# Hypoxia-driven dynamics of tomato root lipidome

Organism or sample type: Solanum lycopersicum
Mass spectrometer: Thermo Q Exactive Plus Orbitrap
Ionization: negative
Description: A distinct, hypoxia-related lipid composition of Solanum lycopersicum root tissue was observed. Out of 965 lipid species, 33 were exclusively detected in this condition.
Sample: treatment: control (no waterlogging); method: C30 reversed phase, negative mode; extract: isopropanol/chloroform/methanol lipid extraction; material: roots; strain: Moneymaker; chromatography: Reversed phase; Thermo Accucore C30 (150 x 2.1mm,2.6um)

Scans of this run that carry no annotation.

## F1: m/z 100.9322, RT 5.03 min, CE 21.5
| m/z | rel. int. |
|---|---|
| 100.9321 | 100 |
| 83.9292 | 1 |

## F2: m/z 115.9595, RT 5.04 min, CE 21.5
| m/z | rel. int. |
|---|---|
| 99.9243 | 100 |
| 115.9577 | 5 |

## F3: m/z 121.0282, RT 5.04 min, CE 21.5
| m/z | rel. int. |
|---|---|
| 121.0282 | 100 |
| 70.7881 | 17 |
| 70.7914 | 4 |
| 100.9246 | 3 |
| 118.1698 | 3 |
| 54.5943 | 3 |
| 68.3311 | 2 |

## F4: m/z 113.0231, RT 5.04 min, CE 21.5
| m/z | rel. int. |
|---|---|
| 68.9942 | 100 |

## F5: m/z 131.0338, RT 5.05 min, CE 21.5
| m/z | rel. int. |
|---|---|
| 113.9249 | 100 |
| 68.9374 | 35 |
| 99.9243 | 33 |
| 68.9332 | 31 |
| 87.0437 | 13 |
| 85.0644 | 6 |
| 131.0346 | 6 |
| 98.9375 | 6 |
| 72.0422 | 3 |
| 54.0136 | 2 |

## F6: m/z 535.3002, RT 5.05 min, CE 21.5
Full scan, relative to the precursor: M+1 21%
| m/z | rel. int. |
|---|---|
| 163.0325 | 100 |
| 165.0275 | 4 |

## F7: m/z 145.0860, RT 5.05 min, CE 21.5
| m/z | rel. int. |
|---|---|
| 115.9193 | 100 |
| 100.9322 | 37 |
| 116.9195 | 12 |
| 99.9243 | 7 |
| 116.9273 | 4 |
| 101.9324 | 4 |

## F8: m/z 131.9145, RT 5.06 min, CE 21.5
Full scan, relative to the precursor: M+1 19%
| m/z | rel. int. |
|---|---|
| 115.9194 | 100 |
| 99.9244 | 8 |
| 100.9322 | 6 |

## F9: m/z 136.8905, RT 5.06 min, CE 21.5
| m/z | rel. int. |
|---|---|
| 136.8905 | 100 |
| 93.0330 | 8 |
| 74.9196 | 1 |
| 91.8861 | 1 |
| 86.0487 | 1 |

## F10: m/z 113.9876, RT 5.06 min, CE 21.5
| m/z | rel. int. |
|---|---|
| 68.9942 | 100 |
| 69.9977 | 92 |
| 97.9299 | 76 |
| 113.9878 | 12 |

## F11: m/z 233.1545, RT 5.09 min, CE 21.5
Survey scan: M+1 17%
| m/z | rel. int. |
|---|---|
| 233.1543 | 100 |
| 188.9421 | 1 |
| 162.0506 | 1 |

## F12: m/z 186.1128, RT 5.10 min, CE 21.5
| m/z | rel. int. |
|---|---|
| 186.1127 | 100 |
| 125.0959 | 55 |
| 71.0565 | 14 |
| 158.8916 | 10 |
| 71.0511 | 8 |
| 71.0599 | 8 |
| 99.9243 | 7 |
| 142.0946 | 6 |
| 71.0631 | 6 |
| 142.8967 | 6 |

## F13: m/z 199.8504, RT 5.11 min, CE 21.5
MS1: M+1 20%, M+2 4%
| m/z | rel. int. |
|---|---|
| 199.8503 | 100 |
| 99.9243 | 6 |

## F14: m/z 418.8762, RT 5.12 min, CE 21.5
| m/z | rel. int. |
|---|---|
| 199.8504 | 100 |
| 200.8492 | 95 |
| 201.8587 | 61 |
| 169.0791 | 9 |

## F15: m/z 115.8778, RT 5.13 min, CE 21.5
| m/z | rel. int. |
|---|---|
| 99.9244 | 100 |
| 70.6806 | 13 |
| 115.8781 | 6 |

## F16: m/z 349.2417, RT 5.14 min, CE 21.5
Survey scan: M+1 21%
| m/z | rel. int. |
|---|---|
| 349.2418 | 100 |
| 70.0319 | 7 |
| 70.0362 | 2 |
| 139.1414 | 1 |
| 62.0936 | 1 |

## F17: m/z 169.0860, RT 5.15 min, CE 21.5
| m/z | rel. int. |
|---|---|
| 125.0959 | 100 |
| 169.0858 | 45 |
| 71.0488 | 11 |
| 125.0597 | 11 |
| 97.0642 | 7 |
| 79.9201 | 7 |
| 159.9250 | 6 |
| 59.0633 | 5 |

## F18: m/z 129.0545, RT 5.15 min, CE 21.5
| m/z | rel. int. |
|---|---|
| 70.0315 | 100 |
| 99.9244 | 49 |
| 84.9839 | 25 |
| 85.0281 | 19 |
| 84.9372 | 15 |
| 101.0226 | 11 |
| 129.0547 | 10 |
| 126.9640 | 10 |

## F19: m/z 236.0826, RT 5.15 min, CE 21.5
| m/z | rel. int. |
|---|---|
| 178.0398 | 100 |
| 71.0374 | 82 |
| 176.0249 | 80 |
| 103.9189 | 77 |
| 91.9300 | 49 |
| 174.0090 | 40 |
| 236.0844 | 27 |
| 191.8390 | 27 |
| 190.9274 | 24 |
| 125.0749 | 18 |

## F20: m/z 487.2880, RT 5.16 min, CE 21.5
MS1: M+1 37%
| m/z | rel. int. |
|---|---|
| 112.9841 | 100 |
| 70.9109 | 52 |
| 70.9151 | 18 |
| 216.8797 | 12 |
| 140.8864 | 11 |
| 417.9250 | 10 |
| 326.3505 | 10 |
| 455.7057 | 10 |
| 349.0072 | 9 |
| 79.0008 | 9 |

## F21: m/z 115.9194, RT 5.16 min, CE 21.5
| m/z | rel. int. |
|---|---|
| 115.9194 | 100 |
| 99.9244 | 11 |

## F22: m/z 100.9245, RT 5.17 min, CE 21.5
| m/z | rel. int. |
|---|---|
| 100.9246 | 100 |
| 70.8772 | 6 |

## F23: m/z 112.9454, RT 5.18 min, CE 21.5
| m/z | rel. int. |
|---|---|
| 68.9942 | 100 |

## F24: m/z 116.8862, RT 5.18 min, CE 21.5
| m/z | rel. int. |
|---|---|
| 99.9243 | 100 |
| 100.9246 | 20 |
| 116.8843 | 6 |

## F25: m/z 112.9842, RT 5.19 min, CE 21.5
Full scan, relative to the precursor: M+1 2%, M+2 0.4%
| m/z | rel. int. |
|---|---|
| 68.9942 | 100 |
| 112.9843 | 9 |

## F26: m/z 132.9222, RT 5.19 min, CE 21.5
| m/z | rel. int. |
|---|---|
| 115.9194 | 100 |
| 132.9222 | 20 |
| 100.9322 | 10 |
| 116.9195 | 4 |

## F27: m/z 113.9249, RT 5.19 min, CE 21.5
| m/z | rel. int. |
|---|---|
| 113.9249 | 100 |
| 68.9943 | 15 |
| 69.9976 | 15 |
| 97.9298 | 11 |

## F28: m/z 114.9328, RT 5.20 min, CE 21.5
| m/z | rel. int. |
|---|---|
| 114.9328 | 100 |
| 99.9243 | 85 |
| 97.9299 | 12 |
| 68.9942 | 9 |

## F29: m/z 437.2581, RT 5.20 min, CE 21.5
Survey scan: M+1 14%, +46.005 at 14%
| m/z | rel. int. |
|---|---|
| 437.2577 | 100 |
| 283.2640 | 16 |
| 152.9854 | 14 |
| 112.9843 | 5 |
| 170.2157 | 3 |

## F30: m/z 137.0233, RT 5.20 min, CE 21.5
| m/z | rel. int. |
|---|---|
| 93.0332 | 100 |
| 137.0230 | 75 |
| 118.9230 | 9 |
| 119.0886 | 9 |

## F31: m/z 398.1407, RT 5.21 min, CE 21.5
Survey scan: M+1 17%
| m/z | rel. int. |
|---|---|
| 353.1424 | 100 |
| 99.9243 | 67 |
| 144.9219 | 32 |
| 115.9193 | 30 |
| 100.9325 | 18 |

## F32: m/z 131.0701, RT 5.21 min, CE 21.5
| m/z | rel. int. |
|---|---|
| 113.9248 | 100 |
| 99.9244 | 32 |
| 87.0437 | 13 |
| 71.0522 | 9 |
| 98.9377 | 8 |
| 85.0643 | 6 |
| 71.0568 | 5 |
| 71.0599 | 4 |

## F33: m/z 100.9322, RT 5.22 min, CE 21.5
| m/z | rel. int. |
|---|---|
| 100.9322 | 100 |
| 99.9244 | 23 |
| 100.9246 | 21 |
| 100.9666 | 1 |
| 100.9005 | 1 |

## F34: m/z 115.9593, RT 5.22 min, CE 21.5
| m/z | rel. int. |
|---|---|
| 99.9243 | 100 |
| 115.9574 | 5 |

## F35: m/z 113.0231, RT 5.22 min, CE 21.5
| m/z | rel. int. |
|---|---|
| 68.9943 | 100 |

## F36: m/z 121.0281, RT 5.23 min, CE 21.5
| m/z | rel. int. |
|---|---|
| 121.0282 | 100 |
| 100.9245 | 4 |
| 112.9500 | 3 |
| 94.0283 | 2 |

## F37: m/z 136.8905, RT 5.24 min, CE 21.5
| m/z | rel. int. |
|---|---|
| 136.8906 | 100 |
| 93.0332 | 8 |
| 99.9240 | 1 |

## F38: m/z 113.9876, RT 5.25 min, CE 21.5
| m/z | rel. int. |
|---|---|
| 68.9943 | 100 |
| 69.9977 | 88 |
| 97.9299 | 70 |
| 113.9877 | 16 |

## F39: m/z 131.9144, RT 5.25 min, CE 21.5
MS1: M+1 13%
| m/z | rel. int. |
|---|---|
| 115.9194 | 100 |
| 99.9244 | 7 |
| 100.9322 | 6 |

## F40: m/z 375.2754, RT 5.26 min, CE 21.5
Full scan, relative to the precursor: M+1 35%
| m/z | rel. int. |
|---|---|
| 70.7523 | 100 |
| 254.4553 | 18 |
| 86.0528 | 17 |
| 136.4669 | 16 |
| 78.4821 | 14 |

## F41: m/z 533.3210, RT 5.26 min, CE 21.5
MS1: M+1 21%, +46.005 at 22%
| m/z | rel. int. |
|---|---|
| 163.0326 | 100 |
| 533.3239 | 6 |
| 112.9843 | 3 |
| 115.9194 | 2 |
| 460.8485 | 2 |
| 463.0540 | 2 |
| 278.8157 | 2 |

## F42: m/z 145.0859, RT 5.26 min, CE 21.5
| m/z | rel. int. |
|---|---|
| 115.9193 | 100 |
| 100.9322 | 81 |
| 116.9193 | 11 |
| 101.9323 | 8 |
| 99.9242 | 7 |
| 116.9272 | 4 |
| 71.0524 | 2 |

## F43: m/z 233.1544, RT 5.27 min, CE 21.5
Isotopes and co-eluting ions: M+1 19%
| m/z | rel. int. |
|---|---|
| 233.1543 | 100 |
| 69.8817 | 8 |
| 53.0053 | 1 |
| 130.0853 | 1 |
| 64.9999 | 1 |

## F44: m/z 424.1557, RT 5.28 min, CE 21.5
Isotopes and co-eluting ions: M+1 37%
| m/z | rel. int. |
|---|---|
| 379.1584 | 100 |
| 99.9244 | 69 |
| 144.9226 | 47 |
| 115.9194 | 39 |
| 70.9093 | 21 |
| 100.9322 | 20 |
| 70.9135 | 9 |
| 116.9275 | 7 |
| 116.8384 | 6 |
| 90.9277 | 5 |

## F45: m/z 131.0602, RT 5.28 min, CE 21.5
| m/z | rel. int. |
|---|---|
| 113.9249 | 100 |
| 131.0604 | 64 |
| 99.9244 | 34 |
| 87.0436 | 14 |
| 98.9376 | 4 |
| 85.0643 | 4 |

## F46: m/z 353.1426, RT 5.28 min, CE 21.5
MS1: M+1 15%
| m/z | rel. int. |
|---|---|
| 353.1427 | 100 |
| 116.9274 | 6 |
| 320.8226 | 3 |
| 99.9240 | 3 |
| 170.9359 | 3 |
| 124.1015 | 3 |

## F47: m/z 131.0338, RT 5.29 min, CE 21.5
| m/z | rel. int. |
|---|---|
| 113.9249 | 100 |
| 99.9244 | 27 |
| 87.0437 | 18 |
| 131.0335 | 7 |
| 85.0645 | 6 |
| 98.9376 | 3 |

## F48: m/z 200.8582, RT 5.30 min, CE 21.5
| m/z | rel. int. |
|---|---|
| 200.8584 | 100 |
| 99.9243 | 8 |

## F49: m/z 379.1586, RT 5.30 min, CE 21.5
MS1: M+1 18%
| m/z | rel. int. |
|---|---|
| 379.1584 | 100 |
| 116.9273 | 9 |
| 99.9244 | 7 |
| 375.1281 | 2 |
| 115.9193 | 2 |
| 361.1461 | 2 |
| 335.1683 | 2 |
| 100.9323 | 2 |
| 271.9296 | 1 |
| 149.0401 | 1 |

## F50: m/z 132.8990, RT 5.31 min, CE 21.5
| m/z | rel. int. |
|---|---|
| 115.9193 | 100 |
| 100.9322 | 9 |
| 132.8993 | 4 |
| 116.9195 | 2 |

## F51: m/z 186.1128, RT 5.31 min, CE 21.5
| m/z | rel. int. |
|---|---|
| 186.1125 | 100 |
| 125.0959 | 58 |
| 142.8970 | 16 |
| 158.8918 | 14 |
| 139.8878 | 8 |
| 99.9241 | 7 |
| 127.8880 | 6 |
| 75.0669 | 5 |
| 112.9840 | 5 |
| 89.8959 | 5 |

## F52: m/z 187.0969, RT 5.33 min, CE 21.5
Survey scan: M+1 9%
| m/z | rel. int. |
|---|---|
| 187.0969 | 100 |
| 125.0959 | 53 |
| 159.8928 | 11 |
| 143.8974 | 8 |
| 158.8921 | 8 |
| 142.8968 | 7 |
| 115.9193 | 6 |
| 99.9243 | 5 |
| 113.9248 | 4 |
| 98.9379 | 3 |

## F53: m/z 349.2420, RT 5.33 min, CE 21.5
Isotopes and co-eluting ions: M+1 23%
| m/z | rel. int. |
|---|---|
| 349.2419 | 100 |
| 70.0331 | 10 |
| 98.9770 | 1 |
| 50.9689 | 1 |

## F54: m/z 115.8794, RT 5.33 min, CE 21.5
| m/z | rel. int. |
|---|---|
| 99.9243 | 100 |
| 115.8769 | 7 |

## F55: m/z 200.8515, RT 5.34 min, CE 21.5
| m/z | rel. int. |
|---|---|
| 99.9243 | 100 |

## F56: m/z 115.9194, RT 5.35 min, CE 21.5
| m/z | rel. int. |
|---|---|
| 115.9193 | 100 |
| 99.9244 | 11 |

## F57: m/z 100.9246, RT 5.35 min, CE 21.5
| m/z | rel. int. |
|---|---|
| 100.9322 | 100 |
| 99.9244 | 24 |
| 100.9247 | 20 |
| 100.9649 | 1 |
| 100.9025 | 1 |

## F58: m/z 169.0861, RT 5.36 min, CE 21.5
| m/z | rel. int. |
|---|---|
| 125.0958 | 100 |
| 169.0860 | 39 |
| 125.0589 | 9 |
| 71.0484 | 7 |
| 69.0330 | 6 |
| 123.0803 | 5 |
| 97.0642 | 5 |
| 62.9712 | 5 |
| 53.9852 | 5 |
| 77.0287 | 4 |

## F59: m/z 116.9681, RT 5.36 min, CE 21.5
| m/z | rel. int. |
|---|---|
| 99.9244 | 100 |
| 100.9244 | 18 |
| 116.9719 | 5 |

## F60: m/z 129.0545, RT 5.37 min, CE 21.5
| m/z | rel. int. |
|---|---|
| 99.9243 | 100 |
| 70.0297 | 81 |
| 70.0340 | 37 |
| 85.0279 | 34 |
| 84.9835 | 33 |
| 129.0546 | 17 |
| 101.9662 | 12 |

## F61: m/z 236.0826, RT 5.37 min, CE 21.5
| m/z | rel. int. |
|---|---|
| 68.9310 | 100 |
| 178.0400 | 29 |
| 176.0244 | 18 |
| 103.9188 | 15 |
| 145.9296 | 9 |
| 91.9300 | 7 |
| 174.0093 | 6 |
| 87.9237 | 6 |
| 236.0840 | 6 |
| 170.1094 | 4 |

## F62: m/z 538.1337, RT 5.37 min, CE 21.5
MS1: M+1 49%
| m/z | rel. int. |
|---|---|
| 99.9243 | 100 |
| 199.8510 | 77 |
| 200.8584 | 66 |
| 71.0544 | 63 |
| 379.1581 | 51 |
| 71.0584 | 26 |
| 163.0325 | 24 |
| 71.0616 | 17 |
| 71.0492 | 14 |
| 129.1683 | 14 |

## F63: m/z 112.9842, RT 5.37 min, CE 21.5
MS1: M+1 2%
| m/z | rel. int. |
|---|---|
| 68.9942 | 100 |
| 112.9842 | 10 |

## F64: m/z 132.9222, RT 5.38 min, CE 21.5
| m/z | rel. int. |
|---|---|
| 115.9194 | 100 |
| 132.9222 | 19 |
| 100.9322 | 9 |
| 116.9196 | 5 |

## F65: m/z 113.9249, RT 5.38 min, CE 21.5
| m/z | rel. int. |
|---|---|
| 113.9249 | 100 |
| 68.9943 | 20 |
| 69.9976 | 18 |
| 97.9299 | 11 |

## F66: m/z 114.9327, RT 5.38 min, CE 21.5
| m/z | rel. int. |
|---|---|
| 114.9327 | 100 |
| 99.9243 | 82 |
| 68.9942 | 11 |
| 97.9299 | 10 |

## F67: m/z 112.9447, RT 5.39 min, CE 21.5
| m/z | rel. int. |
|---|---|
| 68.9942 | 100 |

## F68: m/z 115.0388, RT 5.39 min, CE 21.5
| m/z | rel. int. |
|---|---|
| 99.9243 | 100 |
| 97.9300 | 7 |
| 68.9942 | 6 |

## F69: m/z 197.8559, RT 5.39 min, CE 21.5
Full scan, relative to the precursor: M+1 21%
| m/z | rel. int. |
|---|---|
| 197.8558 | 100 |
| 69.0451 | 74 |
| 97.9299 | 4 |
| 174.0427 | 3 |
| 175.0750 | 3 |

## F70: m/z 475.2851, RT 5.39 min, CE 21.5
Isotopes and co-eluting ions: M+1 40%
| m/z | rel. int. |
|---|---|
| 475.2855 | 100 |
| 71.0529 | 11 |
| 71.0576 | 6 |
| 460.2626 | 6 |
| 71.0607 | 5 |
| 97.8848 | 3 |
| 379.2412 | 3 |

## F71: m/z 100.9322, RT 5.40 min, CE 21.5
| m/z | rel. int. |
|---|---|
| 100.9321 | 100 |
| 99.9243 | 26 |
| 100.9246 | 20 |
| 100.8986 | 1 |
| 100.9624 | 1 |

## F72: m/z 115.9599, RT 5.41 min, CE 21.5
| m/z | rel. int. |
|---|---|
| 99.9243 | 100 |
| 115.9603 | 7 |

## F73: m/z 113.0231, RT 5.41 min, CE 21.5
| m/z | rel. int. |
|---|---|
| 68.9942 | 100 |

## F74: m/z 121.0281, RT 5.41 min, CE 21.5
| m/z | rel. int. |
|---|---|
| 121.0281 | 100 |
| 94.0283 | 4 |
| 100.9245 | 3 |
| 59.9953 | 2 |

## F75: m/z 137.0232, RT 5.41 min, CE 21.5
| m/z | rel. int. |
|---|---|
| 137.0233 | 100 |
| 93.0330 | 92 |
| 109.8958 | 11 |
| 110.0515 | 9 |
| 100.8934 | 8 |

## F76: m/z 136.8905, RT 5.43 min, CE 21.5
| m/z | rel. int. |
|---|---|
| 136.8905 | 100 |
| 93.0332 | 6 |
| 78.0828 | 1 |
| 55.9261 | 1 |

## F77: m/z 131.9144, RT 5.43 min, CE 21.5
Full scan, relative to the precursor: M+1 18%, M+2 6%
| m/z | rel. int. |
|---|---|
| 115.9194 | 100 |
| 99.9243 | 7 |
| 100.9322 | 6 |

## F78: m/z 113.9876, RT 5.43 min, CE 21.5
| m/z | rel. int. |
|---|---|
| 68.9942 | 100 |
| 69.9976 | 82 |
| 97.9299 | 54 |
| 113.9876 | 15 |

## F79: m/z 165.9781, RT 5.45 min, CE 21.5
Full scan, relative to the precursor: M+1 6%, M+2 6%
| m/z | rel. int. |
|---|---|
| 165.9780 | 100 |
| 134.0056 | 1 |

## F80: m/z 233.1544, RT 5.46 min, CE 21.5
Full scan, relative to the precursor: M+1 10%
| m/z | rel. int. |
|---|---|
| 233.1542 | 100 |
| 69.8798 | 6 |
| 69.8841 | 4 |
| 83.0489 | 1 |
| 188.9417 | 1 |
| 202.9250 | 1 |
| 77.9655 | 1 |

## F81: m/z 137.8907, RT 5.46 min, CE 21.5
| m/z | rel. int. |
|---|---|
| 137.8905 | 100 |
| 108.0205 | 21 |
| 58.0497 | 5 |

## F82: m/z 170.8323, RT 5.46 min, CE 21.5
| m/z | rel. int. |
|---|---|
| 170.8325 | 100 |
| 127.0751 | 59 |

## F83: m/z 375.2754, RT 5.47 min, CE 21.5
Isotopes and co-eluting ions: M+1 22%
| m/z | rel. int. |
|---|---|
| 158.9749 | 100 |
| 165.0279 | 81 |
| 262.0494 | 79 |
| 284.2832 | 78 |
| 53.0001 | 59 |
| 125.8763 | 57 |

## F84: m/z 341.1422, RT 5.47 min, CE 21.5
| m/z | rel. int. |
|---|---|
| 341.1426 | 100 |
| 146.9222 | 19 |
| 149.9360 | 13 |
| 193.9260 | 12 |
| 116.9272 | 11 |
| 206.8734 | 9 |
| 192.9284 | 9 |
| 207.8712 | 8 |
| 269.2852 | 6 |
| 90.9321 | 5 |

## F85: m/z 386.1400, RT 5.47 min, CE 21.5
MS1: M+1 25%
| m/z | rel. int. |
|---|---|
| 341.1416 | 100 |
| 99.9243 | 63 |
| 144.9222 | 39 |
| 115.9193 | 33 |
| 199.8508 | 22 |
| 163.0327 | 22 |
| 358.2384 | 20 |
| 100.9322 | 18 |
| 267.7875 | 16 |

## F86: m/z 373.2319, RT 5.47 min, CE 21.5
| m/z | rel. int. |
|---|---|
| 373.2321 | 100 |
| 163.0326 | 29 |
| 345.2368 | 22 |
| 147.0558 | 6 |
| 96.8777 | 3 |
| 169.8622 | 3 |
| 190.9481 | 3 |

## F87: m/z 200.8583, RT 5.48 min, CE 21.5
| m/z | rel. int. |
|---|---|
| 200.8584 | 100 |
| 99.9243 | 8 |

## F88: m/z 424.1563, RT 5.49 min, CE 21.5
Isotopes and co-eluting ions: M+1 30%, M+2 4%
| m/z | rel. int. |
|---|---|
| 379.1585 | 100 |
| 99.9244 | 62 |
| 144.9224 | 45 |
| 115.9194 | 39 |
| 100.9324 | 19 |
| 379.1094 | 4 |
| 116.9271 | 4 |
| 393.1338 | 3 |
| 261.8983 | 2 |
| 242.8613 | 2 |

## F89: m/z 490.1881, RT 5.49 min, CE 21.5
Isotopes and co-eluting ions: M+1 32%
| m/z | rel. int. |
|---|---|
| 490.1883 | 100 |
| 69.9293 | 8 |
| 193.9264 | 3 |
| 298.8657 | 1 |
| 314.0696 | 1 |
| 192.9272 | 1 |
| 468.3193 | 1 |
| 121.9701 | 1 |
| 93.9404 | 1 |

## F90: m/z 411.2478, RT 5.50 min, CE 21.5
| m/z | rel. int. |
|---|---|
| 411.2476 | 100 |
| 163.0326 | 46 |
| 383.2531 | 30 |
| 71.0379 | 6 |
| 147.0549 | 5 |
| 162.0247 | 4 |
| 71.0422 | 4 |
| 354.2203 | 3 |
| 96.0692 | 2 |

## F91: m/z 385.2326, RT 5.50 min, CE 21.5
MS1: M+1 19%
| m/z | rel. int. |
|---|---|
| 385.2322 | 100 |
| 163.0325 | 48 |
| 357.2363 | 23 |
| 71.0572 | 11 |
| 71.0520 | 7 |
| 71.0605 | 5 |
| 147.0553 | 5 |
| 199.8500 | 4 |
| 315.9009 | 4 |
| 71.0637 | 4 |

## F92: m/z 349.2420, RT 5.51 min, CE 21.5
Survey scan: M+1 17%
| m/z | rel. int. |
|---|---|
| 349.2419 | 100 |
| 70.3621 | 2 |

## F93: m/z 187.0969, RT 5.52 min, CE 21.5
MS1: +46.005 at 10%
| m/z | rel. int. |
|---|---|
| 187.0969 | 100 |
| 125.0959 | 44 |
| 159.8925 | 15 |
| 158.8920 | 11 |
| 142.8973 | 6 |
| 143.8978 | 6 |
| 113.9250 | 5 |
| 99.9241 | 5 |
| 169.0861 | 4 |
| 115.9196 | 3 |

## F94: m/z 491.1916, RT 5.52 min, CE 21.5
| m/z | rel. int. |
|---|---|
| 491.1916 | 100 |
| 193.9257 | 4 |
| 71.0266 | 4 |
| 298.8658 | 4 |
| 163.0328 | 2 |
| 71.0308 | 2 |
| 342.8554 | 1 |
| 249.7805 | 1 |
| 451.8439 | 1 |
| 351.1687 | 1 |

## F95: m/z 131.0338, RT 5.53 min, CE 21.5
| m/z | rel. int. |
|---|---|
| 113.9249 | 100 |
| 99.9244 | 25 |
| 87.0435 | 10 |
| 131.0338 | 7 |
| 98.9376 | 5 |
| 85.0646 | 5 |
| 113.0229 | 3 |

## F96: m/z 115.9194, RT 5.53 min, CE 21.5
| m/z | rel. int. |
|---|---|
| 115.9194 | 100 |
| 99.9244 | 11 |

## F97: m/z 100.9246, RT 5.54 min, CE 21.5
| m/z | rel. int. |
|---|---|
| 100.9322 | 100 |
| 99.9244 | 25 |
| 100.9246 | 20 |
| 100.9653 | 1 |
| 100.9023 | 1 |

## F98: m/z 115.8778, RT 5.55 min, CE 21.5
| m/z | rel. int. |
|---|---|
| 99.9244 | 100 |
| 115.8809 | 5 |

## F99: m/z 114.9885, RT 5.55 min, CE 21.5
| m/z | rel. int. |
|---|---|
| 99.9244 | 100 |
| 97.9299 | 10 |
| 68.9942 | 7 |

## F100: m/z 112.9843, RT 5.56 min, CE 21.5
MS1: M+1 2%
| m/z | rel. int. |
|---|---|
| 68.9943 | 100 |
| 112.9843 | 10 |
